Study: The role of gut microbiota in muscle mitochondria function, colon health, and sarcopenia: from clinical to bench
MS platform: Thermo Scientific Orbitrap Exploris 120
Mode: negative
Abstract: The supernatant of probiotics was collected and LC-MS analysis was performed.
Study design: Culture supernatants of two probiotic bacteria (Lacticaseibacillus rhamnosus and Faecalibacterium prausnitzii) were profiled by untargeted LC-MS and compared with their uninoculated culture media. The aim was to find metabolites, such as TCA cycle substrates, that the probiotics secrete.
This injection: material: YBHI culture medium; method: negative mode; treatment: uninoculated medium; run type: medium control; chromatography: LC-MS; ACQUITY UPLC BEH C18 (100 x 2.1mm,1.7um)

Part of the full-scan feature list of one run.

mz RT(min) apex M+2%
429.2 4.13 1.7e6 -
256.1 4.13 1.5e6 -
215.0 4.13 1.5e6 -
499.2 4.13 1.0e6 -
592.2 4.13 7.6e5 -
477.1 4.13 7.5e5 -
433.1 4.13 6.8e5 -
370.0 4.13 6.5e5 -
287.1 4.13 6.4e5 -
269.0 4.13 5.6e5 -
762.4 4.13 5.1e5 -
597.1 4.13 4.6e5 -
717.3 4.13 3.8e5 27
353.1 4.13 3.4e5 -
647.8 4.13 3.0e5 -
189.1 4.13 2.7e5 -
481.1 4.13 2.2e5 -
615.8 4.13 2.2e5 -
718.8 4.13 1.8e5 -
212.1 4.13 1.6e5 -
319.1 4.14 2.2e6 -
566.3 4.14 2.1e6 -
345.1 4.14 1.4e6 24
379.1 4.14 1.2e6 -
566.8 4.14 1.1e6 -
373.2 4.14 5.2e5 -
516.2 4.14 5.2e5 -
758.3 4.14 3.7e5 -
247.0 4.14 3.5e5 -
426.6 4.14 3.2e5 -
576.2 4.14 3.1e5 -
382.2 4.14 3.1e5 -
433.7 4.14 3.1e5 -
765.3 4.14 2.4e5 -
772.3 4.14 2.0e5 -
661.3 4.14 1.9e5 -
267.1 4.14 1.8e5 -
424.0 4.14 1.8e5 -
622.3 4.14 1.7e5 -
883.4 4.14 1.4e5 -
334.1 4.15 2.4e6 -
502.2 4.15 2.0e6 -
458.1 4.15 6.9e5 -
647.2 4.15 6.2e5 -
411.0 4.15 6.1e5 -
331.1 4.15 4.9e5 -
255.2 4.15 4.8e5 -
441.2 4.15 4.8e5 -
381.0 4.15 3.6e5 -
472.2 4.15 3.4e5 -
655.8 4.15 3.2e5 -
697.3 4.15 2.7e5 -
338.0 4.15 2.4e5 -
546.2 4.15 2.3e5 -
414.2 4.15 2.2e5 -
458.6 4.15 2.2e5 -
700.3 4.15 2.1e5 -
498.2 4.15 1.9e5 -
318.1 4.15 1.9e5 -
424.7 4.15 1.9e5 -
706.3 4.15 1.6e5 -
551.2 4.15 1.6e5 -
458.2 4.15 1.4e5 -
461.2 4.16 2.3e6 -
343.0 4.16 2.1e6 -
290.1 4.16 1.2e6 -
409.1 4.16 6.9e5 -
79.0 4.16 6.7e5 -
418.1 4.16 6.5e5 -
157.0 4.16 3.7e5 -
525.2 4.16 3.0e5 -
399.1 4.16 2.7e5 -
513.1 4.16 2.5e5 -
348.1 4.16 2.1e5 -
529.2 4.16 1.9e5 -
263.0 4.17 1.5e6 -
401.1 4.17 1.0e6 -
856.4 4.17 9.6e5 -
432.1 4.17 7.3e5 -
365.1 4.17 5.7e5 -
569.2 4.17 4.2e5 -
713.3 4.17 3.7e5 -
419.1 4.17 3.4e5 -
558.7 4.17 3.3e5 -
413.2 4.17 3.3e5 -
663.3 4.17 2.6e5 -
603.2 4.17 2.4e5 -
453.2 4.17 2.4e5 -
519.2 4.17 2.2e5 -
176.1 4.17 2.0e5 -
243.1 4.17 2.0e5 -
333.1 4.18 2.8e6 -
532.2 4.18 2.7e6 9
322.0 4.18 2.5e6 -
374.1 4.18 1.7e6 -
363.7 4.18 5.8e5 -
629.3 4.18 5.1e5 -
427.7 4.18 3.8e5 -
440.7 4.18 3.6e5 -
497.1 4.18 3.6e5 -
343.2 4.18 3.3e5 -
394.6 4.18 3.3e5 -
728.3 4.18 3.0e5 -
437.6 4.18 2.0e5 -
790.3 4.18 2.0e5 -
85.0 4.20 2.9e6 -
111.0 4.20 2.3e6 -
375.1 4.20 9.9e5 -
503.7 4.20 7.3e5 -
344.1 4.20 6.8e5 -
847.4 4.20 4.2e5 -
847.9 4.20 4.1e5 -
827.3 4.20 3.7e5 -
446.7 4.20 3.0e5 -
504.2 4.20 2.7e5 -
562.2 4.20 2.6e5 -
428.2 4.20 2.6e5 -
186.0 4.20 2.4e5 -
499.7 4.20 2.3e5 -
743.3 4.20 2.3e5 -
641.3 4.20 2.3e5 -
867.4 4.20 2.1e5 -
327.6 4.21 2.5e6 -
339.0 4.21 2.3e6 -
469.3 4.21 7.4e5 -
447.2 4.21 6.3e5 -
446.2 4.21 6.0e5 -
245.0 4.21 3.4e5 -
589.3 4.21 2.5e5 -
337.1 4.21 2.0e5 -
677.2 4.21 2.0e5 -
274.1 4.22 2.8e6 -
246.1 4.22 1.9e6 -
429.1 4.22 1.1e6 -
282.0 4.22 1.0e6 -
189.0 4.22 4.8e5 -
647.8 4.22 4.1e5 -
496.2 4.22 4.0e5 -
436.2 4.22 3.4e5 -
821.3 4.22 2.8e5 -
650.3 4.22 2.7e5 -
81.6 4.22 2.6e5 -
489.7 4.22 2.5e5 -
446.6 4.22 2.4e5 -
288.1 4.22 2.2e5 -
421.7 4.22 2.0e5 -
522.7 4.22 1.7e5 -
478.7 4.22 1.7e5 -
549.2 4.23 3.1e6 4
362.1 4.23 2.7e6 -
232.1 4.23 2.2e6 -
544.2 4.23 1.9e6 -
300.0 4.23 1.2e6 -
385.2 4.23 1.1e6 -
395.1 4.23 9.5e5 -
303.1 4.23 8.9e5 -
311.0 4.23 7.5e5 -
548.2 4.23 6.7e5 -
509.7 4.23 5.6e5 -
335.1 4.23 3.9e5 -
271.6 4.23 3.6e5 -
609.8 4.23 3.1e5 -
648.4 4.23 3.0e5 -
617.2 4.23 2.8e5 -
560.2 4.23 2.2e5 -
507.7 4.23 2.1e5 -
610.3 4.23 2.1e5 -
278.6 4.23 1.8e5 -
258.1 4.23 1.7e5 -
492.3 4.23 1.6e5 -
392.7 4.24 1.3e6 -
417.2 4.24 9.5e5 -
469.3 4.24 8.4e5 -
230.1 4.24 7.2e5 -
461.7 4.24 5.0e5 -
786.4 4.24 4.3e5 -
320.1 4.24 4.0e5 -
393.2 4.24 3.9e5 -
249.0 4.24 3.8e5 -
457.2 4.24 3.7e5 -
662.2 4.24 3.5e5 -
298.1 4.24 3.3e5 -
483.7 4.24 2.7e5 -
384.2 4.24 2.6e5 -
627.2 4.24 2.3e5 -
455.2 4.24 2.1e5 -
500.6 4.24 2.1e5 -
416.7 4.24 1.7e5 -
483.2 4.24 1.7e5 -
417.7 4.24 1.5e5 -
268.0 4.24 1.4e5 -
619.2 4.25 2.1e6 7
598.3 4.25 7.9e5 -
458.0 4.25 6.7e5 -
244.0 4.25 5.8e5 -
391.2 4.25 5.5e5 -
596.3 4.25 5.3e5 -
184.1 4.25 4.3e5 -
255.2 4.25 4.3e5 -
596.8 4.25 4.0e5 -
